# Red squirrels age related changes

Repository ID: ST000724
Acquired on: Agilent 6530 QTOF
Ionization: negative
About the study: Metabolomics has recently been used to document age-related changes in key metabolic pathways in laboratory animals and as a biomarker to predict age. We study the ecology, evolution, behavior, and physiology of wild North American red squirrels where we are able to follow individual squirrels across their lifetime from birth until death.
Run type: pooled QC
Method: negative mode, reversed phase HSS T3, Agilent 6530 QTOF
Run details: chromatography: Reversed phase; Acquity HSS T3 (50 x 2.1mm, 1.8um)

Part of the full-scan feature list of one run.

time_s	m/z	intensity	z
1348	492.315	1.5e3	-
1348	702.321	5.8e3	1
1348	339.215	4.6e3	1
1348	832.517	3.7e3	1
1348	792.575	3.5e3	1
1348	504.310	3.1e3	-
1348	354.150	2.6e3	-
1348	467.320	2.4e3	-
1348	696.305	2.4e3	1
1348	594.363	2.0e3	-
1348	217.952	2.0e3	-
1348	163.897	1.7e3	-
1348	770.310	1.6e3	-
1348	603.501	1.6e3	-
1348	233.028	1.6e3	-
1348	179.056	1.6e3	-
1348	536.254	1.4e3	-
1349	297.242	5.9e3	1
1349	624.309	4.6e3	-
1349	174.955	2.1e3	-
1349	692.295	1.9e3	-
1349	299.256	1.9e3	-
1349	593.275	5.8e3	-
1349	457.287	2.1e3	1
1349	816.538	1.9e3	-
1349	548.326	1.5e3	-
1349	459.312	1.4e3	-
1349	132.936	1.3e3	-
1349	102.940	1.3e3	-
1350	327.127	8.6e3	1
1350	273.208	6.3e3	-
1350	356.130	6.1e3	-
1350	748.550	5.2e3	1
1350	538.335	5.0e3	1
1350	375.132	4.6e3	1
1350	477.390	4.3e3	-
1350	346.101	4.2e3	-
1350	313.168	3.3e3	-
1350	357.146	2.5e3	-
1350	608.329	2.4e3	1
1350	607.349	2.1e3	-
1350	344.281	1.8e3	-
1350	347.109	1.5e3	-
1350	764.561	1.4e3	1
1350	334.252	1.3e3	-
1350	565.333	1.3e3	-
1350	573.490	5.3e3	1
1350	559.475	5.0e3	1
1350	606.334	3.6e3	-
1350	439.340	3.2e3	1
1350	414.137	2.4e3	-
1350	804.535	2.3e3	-
1350	739.540	2.0e3	-
1350	353.200	1.6e3	-
1350	342.150	1.4e3	-
1350	311.326	1.3e3	-
1351	581.477	8.2e3	1
1351	736.549	6.5e3	1
1351	528.310	4.7e3	-
1351	423.278	2.5e3	-
1351	945.625	2.3e3	-
1351	640.292	6.3e3	1
1351	690.322	5.6e3	-
1351	850.614	5.4e3	1
1351	494.325	5.2e3	1
1351	612.305	5.1e3	1
1351	820.516	3.7e3	1
1351	758.308	1.8e3	1
1352	415.284	7.0e3	1
1352	975.642	3.8e3	1
1352	363.252	3.7e3	1
1352	435.310	1.6e3	-
1352	491.356	1.3e3	-
1352	369.240	3.1e3	1
1352	680.304	1.8e3	-
1352	900.630	1.6e3	1
1352	425.323	1.3e3	-
1353	449.325	4.3e3	1
1353	409.295	2.4e3	-
1353	632.374	1.3e3	-
1353	516.323	5.1e3	1
1353	425.149	4.8e3	1
1353	406.147	4.6e3	-
1353	678.311	4.4e3	-
1353	645.557	3.9e3	-
1353	728.340	2.6e3	-
1353	532.336	2.4e3	-
1353	459.309	2.2e3	1
1353	325.271	1.8e3	-
1353	441.318	1.6e3	-
1353	854.553	1.3e3	-
1354	438.301	7.6e3	-
1354	786.565	6.9e3	1
1354	650.324	3.5e3	1
1354	664.296	3.0e3	-
1354	439.323	2.5e3	-
1354	758.570	4.7e3	1
1354	134.894	4.0e3	-
1354	713.402	2.6e3	1
1354	392.166	2.3e3	-
1354	415.121	2.1e3	-
1354	692.410	2.0e3	-
1354	368.248	1.9e3	-
1354	812.579	1.8e3	1
1354	405.092	1.8e3	-
1354	872.619	1.7e3	1
1354	417.122	1.7e3	-
1354	338.269	1.6e3	-
1354	481.180	1.6e3	-
1354	405.152	1.6e3	-
1354	572.303	1.6e3	-
1354	134.865	1.5e3	-
1354	393.165	1.5e3	-
1354	275.169	1.3e3	-
1355	413.193	8.6e3	1
1355	555.440	7.3e3	1
1355	337.167	7.0e3	-
1355	877.627	6.0e3	1
1355	398.115	5.9e3	-
1355	647.352	3.4e3	1
1355	403.161	3.2e3	1
1355	798.562	3.0e3	-
1355	265.216	2.8e3	-
1355	457.282	2.7e3	1
1355	649.338	2.7e3	-
1355	635.380	2.5e3	-
1355	945.617	2.4e3	-
1355	375.149	1.9e3	-
1355	772.547	1.7e3	-
1355	422.142	1.7e3	-
1355	957.578	1.6e3	-
1355	373.206	1.5e3	-
1355	959.584	1.3e3	-
1355	450.171	6.9e3	1
1355	914.611	4.6e3	1
1355	696.370	3.3e3	1
1355	464.152	2.7e3	1
1355	858.538	2.0e3	1
1355	117.929	1.8e3	-
1355	550.349	1.5e3	-
1356	297.243	4.3e3	1
1356	985.661	2.6e3	1
1356	780.514	1.3e3	-
1357	580.364	8.1e3	1
1357	834.532	3.7e3	1
1357	865.587	2.6e3	1
1357	641.295	2.5e3	-
1357	974.694	1.8e3	1
1357	698.331	1.7e3	-
1357	626.322	5.4e3	1
1357	776.580	5.0e3	1
1357	704.339	4.8e3	-
1357	834.536	3.5e3	1
1357	548.297	3.0e3	-
1357	936.662	2.1e3	-
1357	614.366	1.6e3	-
1357	694.311	1.5e3	-
1357	844.563	1.5e3	1
1357	772.328	1.3e3	-
1358	593.275	5.3e3	-
1358	299.225	3.8e3	-
1358	426.169	3.4e3	-
1358	601.424	2.4e3	-
1358	538.349	2.3e3	-
1358	440.149	1.7e3	-
1358	707.395	1.7e3	-
1358	473.322	1.6e3	1
1358	321.204	7.5e3	1
1358	450.301	3.7e3	-
1358	313.177	3.1e3	-
1358	353.142	2.7e3	-
1358	987.674	2.3e3	1
1358	706.389	2.2e3	-
1358	622.383	1.9e3	-
1358	397.215	1.9e3	-
1358	128.949	1.8e3	-
1358	760.586	1.7e3	-
1358	784.583	1.5e3	-
1359	381.261	7.8e3	1
1359	367.246	7.4e3	1
1359	620.357	4.8e3	-
1359	808.586	4.4e3	1
1359	401.148	3.9e3	1
1359	393.293	3.9e3	-
1359	331.229	3.8e3	-
1359	599.507	3.8e3	1
1359	437.192	2.3e3	-
1359	461.327	2.3e3	-
1359	382.147	2.0e3	-
1359	427.168	1.8e3	-
1359	372.119	1.4e3	-
1359	136.889	1.3e3	-
1359	365.246	2.9e3	-
1359	309.205	2.3e3	-
1359	430.146	2.2e3	-
1359	594.276	1.9e3	-
1359	375.274	1.9e3	-
1359	431.177	1.6e3	-
1359	670.393	1.5e3	-
1359	420.122	1.4e3	-
